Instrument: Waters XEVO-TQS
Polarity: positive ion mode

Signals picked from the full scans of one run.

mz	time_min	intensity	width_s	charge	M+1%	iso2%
609.213	0.19	3.4e7	21	-	-	-
240.351	0.32	2.7e7	9	-	-	-
459.633	0.42	3.1e7	32	-	-	-
612.221	0.46	3.0e7	47	-	-	-
686.531	0.49	2.8e7	26	-	-	-
327.206	0.53	3.0e7	7	-	-	-
834.127	0.57	3.3e7	49	-	-	-
709.061	0.61	3.3e7	10	-	-	-
326.310	0.63	3.0e7	32	-	-	-
331.431	0.67	3.1e7	6	-	-	-
239.839	0.70	2.9e7	8	-	-	-
714.629	0.70	2.8e7	9	-	-	-
609.213	0.74	3.2e7	37	-	-	-
459.633	0.78	3.2e7	41	-	-	-
714.885	0.78	3.0e7	22	-	-	-
694.340	0.84	2.9e7	40	-	-	-
240.351	0.86	3.2e7	7	-	-	-
239.839	0.86	2.8e7	6	-	-	-
686.467	0.86	2.8e7	15	-	-	-
714.693	0.89	2.9e7	15	-	-	-
834.191	0.97	3.0e7	22	-	-	-
686.723	1.03	2.9e7	15	-	-	-
734.023	1.03	2.8e7	21	-	-	-
714.757	1.09	3.0e7	19	-	-	-
239.839	1.10	3.0e7	21	-	-	-
326.310	1.10	2.9e7	18	-	-	-
686.659	1.10	2.8e7	13	-	-	-
714.629	1.14	2.9e7	16	-	-	-
712.325	1.14	2.8e7	10	-	-	-
760.393	1.16	3.0e7	56	-	-	-
757.193	1.16	3.0e7	34	-	-	-
714.501	1.22	2.9e7	5	-	-	-
714.885	1.24	3.0e7	11	-	-	-
714.821	1.24	2.9e7	17	-	-	-
487.603	1.28	2.8e7	8	-	-	-
388.139	1.31	2.3e7	5	-	-	-
388.267	1.33	2.3e7	6	-	-	-
388.203	1.33	2.3e7	6	-	-	-
452.848	1.41	1.3e8	17	-	-	-
149.080	1.43	1.3e8	15	-	-	-
149.016	1.43	1.3e8	15	-	-	-
452.400	1.43	1.3e8	8	-	-	-
452.464	1.43	1.3e8	15	-	-	-
452.528	1.43	1.3e8	16	-	-	-
452.592	1.43	1.3e8	16	-	-	-
452.656	1.43	1.3e8	17	-	-	-
452.720	1.43	1.3e8	17	-	-	-
452.784	1.43	1.3e8	17	-	-	-
452.912	1.43	1.3e8	17	-	-	-
452.976	1.43	1.3e8	17	-	-	-
453.040	1.43	1.3e8	16	-	-	-
148.952	1.43	1.3e8	15	-	-	-
453.104	1.43	1.3e8	16	-	-	-
453.232	1.43	1.3e8	8	-	-	-
453.168	1.43	1.3e8	15	-	-	-
148.888	1.43	1.3e8	15	-	-	-
453.296	1.43	1.3e8	7	-	-	-
148.824	1.43	1.3e8	15	-	-	-
148.760	1.43	1.3e8	15	-	-	-
149.144	1.43	1.3e8	14	-	-	-
148.696	1.43	1.3e8	15	-	-	-
452.336	1.43	1.3e8	6	-	-	-
148.632	1.43	1.2e8	15	-	-	-
453.360	1.43	1.2e8	6	-	-	-
148.568	1.43	1.2e8	14	-	-	-
414.957	1.43	1.2e8	6	-	-	-
149.208	1.43	1.1e8	6	-	-	-
148.504	1.43	1.1e8	14	-	-	-
414.893	1.43	1.1e8	6	-	-	-
415.085	1.43	1.1e8	6	-	-	-
414.829	1.43	1.1e8	6	-	-	-
453.424	1.43	1.0e8	6	-	-	-
415.149	1.43	1.0e8	6	-	-	-
414.637	1.43	1.0e8	6	-	-	-
415.021	1.43	1.0e8	6	-	-	-
148.440	1.43	9.7e7	14	-	-	-
414.701	1.43	9.7e7	6	-	-	-
414.765	1.43	9.3e7	6	-	-	-
414.573	1.43	9.2e7	6	-	-	-
415.213	1.43	8.9e7	6	-	-	-
453.488	1.43	8.8e7	6	-	-	-
453.936	1.43	8.3e7	6	-	-	-
453.616	1.43	8.0e7	6	-	-	-
453.744	1.43	8.0e7	6	-	-	-
414.509	1.43	7.9e7	6	-	-	-
453.680	1.43	7.7e7	6	-	-	-
453.872	1.43	7.7e7	6	-	-	-
453.808	1.43	7.6e7	6	-	-	-
454.000	1.43	7.6e7	6	-	-	-
453.552	1.43	7.6e7	6	-	-	-
454.064	1.43	7.4e7	6	-	-	-
415.277	1.43	7.4e7	6	-	-	-
454.128	1.43	6.9e7	6	-	-	-
452.272	1.43	6.2e7	9	-	-	-
149.272	1.43	6.1e7	7	-	-	-
414.445	1.43	6.1e7	7	-	-	-
415.341	1.43	5.7e7	8	-	-	-
610.749	1.43	5.2e7	10	-	-	-
148.376	1.43	4.8e7	19	-	-	-
760.009	1.43	3.9e7	9	-	-	-
611.325	1.45	4.3e7	8	-	-	-
760.073	1.45	3.8e7	9	-	-	-
459.633	1.48	3.9e7	5	-	-	-
240.095	1.50	4.7e7	10	-	-	-
240.415	1.50	3.3e7	8	-	-	-
240.287	1.52	4.5e7	11	-	-	-
239.967	1.52	4.4e7	11	-	-	-
239.903	1.52	4.4e7	11	-	-	-
240.223	1.52	4.3e7	11	-	-	-
240.351	1.52	4.0e7	11	-	-	-
362.537	1.52	3.9e7	11	-	-	-
239.839	1.52	3.9e7	10	-	-	-
239.775	1.52	3.7e7	8	-	-	-
239.711	1.52	3.6e7	9	-	-	-
334.631	1.52	2.9e7	8	-	-	-
359.465	1.54	5.3e7	42	-	-	-
362.601	1.54	2.8e7	5	-	-	-
305.572	1.56	3.7e7	9	-	-	-
326.310	1.56	3.0e7	7	-	-	-
326.374	1.56	2.9e7	14	-	-	-
387.883	1.56	2.3e7	5	-	-	-
388.011	1.58	2.6e7	6	-	-	-
734.151	1.62	2.3e7	8	-	-	-
750.536	1.77	4.0e7	35	-	-	-
750.856	1.77	4.0e7	39	-	-	-
750.600	1.77	4.0e7	40	-	-	-
751.112	1.77	3.4e7	30	-	-	-
751.176	1.77	3.2e7	26	-	-	-
750.408	1.81	3.4e7	31	-	-	-
734.087	1.83	3.0e7	41	-	-	-
750.792	1.87	4.5e7	40	-	-	-
834.063	1.87	3.4e7	43	-	-	-
834.255	1.87	3.1e7	40	-	-	-
833.935	1.88	4.0e7	97	-	-	-
686.403	1.88	3.1e7	40	-	-	-
834.511	1.88	2.3e7	7	-	-	-
833.295	1.90	4.1e7	99	-	-	-
831.247	1.90	3.5e7	67	-	-	-
694.468	1.92	2.4e7	9	-	-	-
834.575	1.92	2.4e7	9	-	-	-
833.615	1.94	4.1e7	105	-	-	-
750.344	1.94	3.0e7	29	-	-	-
714.693	1.94	3.0e7	22	-	-	-
686.595	1.94	2.7e7	32	-	-	-
686.915	1.94	2.7e7	18	-	-	-
833.999	1.96	3.7e7	94	-	-	-
712.389	1.96	2.6e7	13	-	-	-
751.624	1.96	2.4e7	9	-	-	-
750.664	1.98	4.2e7	39	-	-	-
750.728	1.98	4.1e7	40	-	-	-
750.472	1.98	3.8e7	34	-	-	-
751.048	1.98	3.6e7	37	-	-	-
686.467	1.98	3.1e7	32	-	-	-
714.565	1.98	2.9e7	30	-	-	-
714.629	1.98	2.9e7	26	-	-	-
760.713	1.98	2.8e7	38	-	-	-
714.437	1.98	2.8e7	23	-	-	-
751.304	1.98	2.6e7	25	-	-	-
832.783	2.00	5.0e7	109	-	-	-
712.261	2.00	3.8e7	103	-	-	-
750.984	2.00	3.7e7	40	-	-	-
714.949	2.00	2.6e7	19	-	-	-
734.151	2.00	2.5e7	18	-	-	-
714.757	2.02	3.0e7	22	-	-	-
714.885	2.02	2.9e7	25	-	-	-
686.787	2.02	2.7e7	29	-	-	-
750.920	2.04	4.1e7	41	-	-	-
833.743	2.04	4.0e7	104	-	-	-
760.457	2.04	2.8e7	32	-	-	-
760.905	2.04	2.5e7	23	-	-	-
761.033	2.04	2.3e7	13	-	-	-
612.157	2.06	3.0e7	38	-	-	-
712.325	2.06	2.9e7	32	-	-	-
751.240	2.06	2.9e7	24	-	-	-
715.013	2.06	2.6e7	14	-	-	-
714.373	2.06	2.5e7	21	-	-	-
751.368	2.06	2.4e7	23	-	-	-
833.231	2.08	4.0e7	106	-	-	-
733.959	2.08	3.6e7	86	-	-	-
834.191	2.08	3.1e7	39	-	-	-
714.501	2.08	2.9e7	26	-	-	-
760.521	2.08	2.7e7	27	-	-	-
834.383	2.08	2.6e7	23	-	-	-
729.990	2.09	4.4e7	105	-	-	-
833.679	2.09	4.3e7	105	-	-	-
833.807	2.09	4.2e7	99	-	-	-
833.487	2.09	4.2e7	104	-	-	-
734.023	2.09	3.3e7	54	-	-	-
694.404	2.09	2.9e7	25	-	-	-
834.447	2.09	2.8e7	17	-	-	-
694.468	2.09	2.6e7	10	-	-	-
832.911	2.11	4.4e7	105	-	-	-
733.895	2.11	4.3e7	93	-	-	-
515.701	2.11	4.2e7	73	-	-	-
487.603	2.11	3.3e7	17	-	-	-
760.393	2.11	2.9e7	50	-	-	-
612.221	2.11	2.8e7	29	-	-	-
513.589	2.13	4.4e7	31	-	-	-
833.551	2.13	4.1e7	99	-	-	-
833.167	2.13	4.1e7	102	-	-	-
